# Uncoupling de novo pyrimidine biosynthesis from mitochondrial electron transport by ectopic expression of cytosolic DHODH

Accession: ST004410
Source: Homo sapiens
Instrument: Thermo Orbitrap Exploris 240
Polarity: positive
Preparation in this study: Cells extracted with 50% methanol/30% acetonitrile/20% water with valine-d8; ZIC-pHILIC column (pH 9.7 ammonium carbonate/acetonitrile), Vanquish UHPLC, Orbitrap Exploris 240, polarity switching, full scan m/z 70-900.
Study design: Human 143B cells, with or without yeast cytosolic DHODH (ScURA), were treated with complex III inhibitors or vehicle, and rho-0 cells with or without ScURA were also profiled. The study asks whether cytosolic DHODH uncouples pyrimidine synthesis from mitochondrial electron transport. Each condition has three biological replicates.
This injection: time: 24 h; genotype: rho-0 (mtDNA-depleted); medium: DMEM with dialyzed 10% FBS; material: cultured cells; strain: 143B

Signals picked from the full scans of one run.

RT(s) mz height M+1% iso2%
891 390.802 9.6e4 - -
891 656.725 6.3e4 - -
891 740.707 5.7e4 - -
891 780.726 5.2e4 - -
892 322.832 8.8e5 - -
892 388.804 4.8e5 - -
892 366.822 3.1e5 - -
892 324.830 2.0e5 - -
892 510.742 1.6e5 - -
892 472.786 1.5e5 - -
892 718.726 1.0e5 - -
892 550.761 8.3e4 - -
892 572.743 8.0e4 - -
892 634.743 7.5e4 - -
892 566.709 5.4e4 - -
893 444.770 1.9e5 - -
893 488.760 1.3e5 - -
893 526.716 1.3e5 - -
893 340.804 1.2e5 - -
893 734.699 8.1e4 - -
893 232.040 8.1e4 - -
893 368.820 7.2e4 - -
893 446.769 6.1e4 - -
893 164.898 5.7e4 - -
893 238.907 5.5e4 - -
893 550.735 5.3e4 - -
893 632.681 5.0e4 - -
893 512.740 4.9e4 - -
893 610.699 4.8e4 - -
894 404.778 2.4e5 - -
894 218.866 1.8e5 - -
894 590.779 1.2e5 - -
894 612.761 1.1e5 - -
894 344.840 9.9e4 - -
894 712.718 9.3e4 - -
894 696.743 7.4e4 - -
894 544.753 7.3e4 - -
894 750.673 6.9e4 - -
894 588.717 6.7e4 - -
894 138.919 6.1e4 - -
894 796.700 5.9e4 - -
894 468.776 5.3e4 - -
895 216.868 8.4e5 - -
895 298.814 7.4e5 3 31
895 96.928 5.6e5 - -
895 252.883 3.5e5 - -
895 628.735 1.1e5 - -
895 428.822 1.1e5 - -
895 460.744 1.0e5 - -
895 504.734 9.5e4 - -
895 650.717 9.4e4 - -
895 528.779 9.1e4 - -
895 384.794 7.7e4 - -
895 566.735 7.3e4 - -
895 260.858 6.2e4 - -
895 160.906 6.0e4 - -
895 460.770 5.9e4 - -
895 666.691 5.7e4 - -
895 254.881 5.2e4 - -
896 338.806 4.1e5 - -
896 382.796 2.8e5 - -
896 332.162 2.0e5 26 -
896 232.842 1.5e5 - -
896 466.778 1.4e5 - -
896 243.981 1.2e5 - -
896 406.776 7.1e4 - -
896 180.872 6.1e4 - -
896 316.786 6.0e4 - -
896 520.708 5.3e4 - -
897 250.051 5.9e5 8 -
897 274.865 3.4e5 - -
897 314.788 1.4e5 - -
897 420.752 1.3e5 - -
897 444.796 1.1e5 - -
897 482.752 8.0e4 - -
897 606.753 7.9e4 - -
897 644.709 7.5e4 - -
898 354.780 1.6e5 - -
898 277.095 1.4e5 - -
898 290.839 1.3e5 - -
898 398.770 9.8e4 - -
898 542.690 6.8e4 - -
898 728.692 5.8e4 - -
898 356.778 5.6e4 - -
898 390.769 5.2e4 - -
898 276.863 5.1e4 - -
899 360.814 7.5e4 - -
900 214.927 2.3e5 - -
900 312.821 1.7e5 - -
901 334.803 1.1e5 - -
902 217.107 7.8e4 - -
902 171.113 8.9e5 - -
902 374.795 7.3e4 - -
903 296.847 2.8e5 - -
904 380.829 6.2e4 - -
905 203.223 8.2e4 - -
906 486.794 5.1e4 - -
907 318.829 1.6e5 - -
907 358.821 1.3e5 - -
907 402.811 6.9e4 - -
907 464.811 5.5e4 - -
907 480.760 4.9e4 - -
908 478.795 1.3e5 - -
908 456.813 7.7e4 - -
908 424.793 6.9e4 - -
908 464.786 5.1e4 - -
908 508.775 5.0e4 - -
908 292.882 4.9e4 - -
909 518.787 5.7e4 - -
909 548.794 5.4e4 - -
910 418.857 1.0e5 - -
910 716.759 5.0e4 - -
911 290.884 6.7e5 - -
911 542.858 5.9e4 - -
911 480.857 5.3e4 - -
911 540.795 5.0e4 - -
911 564.839 4.9e4 - -
912 334.874 1.8e5 - -
912 502.839 7.4e4 - -
913 356.856 3.6e5 - -
913 462.821 1.3e5 - -
913 568.785 6.0e4 - -
913 282.871 5.8e4 - -
913 576.785 5.5e4 - -
914 396.849 2.3e5 - -
914 408.819 1.1e5 - -
914 502.813 6.7e4 - -
914 492.802 6.6e4 - -
915 532.820 7.1e4 - -
915 594.821 5.6e4 - -
915 526.884 5.5e4 - -
916 440.838 1.0e5 - -
916 470.820 9.2e4 - -
916 554.802 8.6e4 - -
916 448.838 7.1e4 - -
916 700.785 5.9e4 - -
917 486.865 7.9e4 - -
917 252.928 7.4e4 - -
917 448.812 6.9e4 - -
917 638.784 4.9e4 - -
918 168.946 5.7e5 - -
918 318.900 2.0e5 - -
918 402.883 1.3e5 - -
918 208.939 9.4e4 - -
919 340.882 4.0e5 - -
919 380.875 2.0e5 - -
919 348.881 1.9e5 - -
919 516.846 1.2e5 - -
919 426.856 6.4e4 - -
919 560.810 5.8e4 - -
920 274.910 8.7e5 3 -
920 370.863 2.0e5 - -
920 446.847 1.4e5 - -
920 454.846 1.4e5 - -
920 424.865 1.2e5 - -
920 494.864 8.7e4 - -
920 684.811 7.6e4 - -
920 486.839 7.4e4 - -
920 464.883 6.2e4 - -
920 570.848 5.8e4 - -
920 622.811 5.1e4 - -
921 538.828 1.2e5 - -
921 578.847 8.8e4 - -
921 600.829 5.2e4 - -
921 282.910 7.1e4 - -
921 410.882 6.5e4 - -
921 296.918 6.3e4 - -
922 343.145 2.0e5 27 -
922 392.845 1.7e5 - -
922 630.810 7.3e4 - -
923 286.881 6.4e5 - -
923 326.874 3.6e5 - -
923 342.848 2.0e5 - -
923 304.892 1.1e5 - -
923 432.864 1.1e5 - -
923 476.828 6.8e4 - -
923 268.893 4.9e4 - -
923 432.838 4.9e4 - -
924 546.828 1.3e5 - -
924 590.792 8.6e4 - -
924 524.820 7.5e4 - -
925 386.837 1.2e5 - -
925 322.890 8.3e4 - -
927 568.809 1.0e5 - -
927 202.922 6.2e4 - -
928 510.838 4.9e4 - -
929 302.855 2.9e5 - -
930 484.827 1.9e5 - -
930 364.855 9.7e4 - -
930 584.784 8.8e4 - -
930 186.944 6.1e4 - -
930 606.766 6.0e4 - -
931 462.845 4.0e5 - -
932 562.802 1.0e5 - -
932 682.774 9.0e4 - -
932 316.847 5.3e4 - -
933 171.113 1.0e6 - -
933 280.873 5.4e5 - -
934 660.792 1.2e5 - -
934 698.749 6.2e4 - -
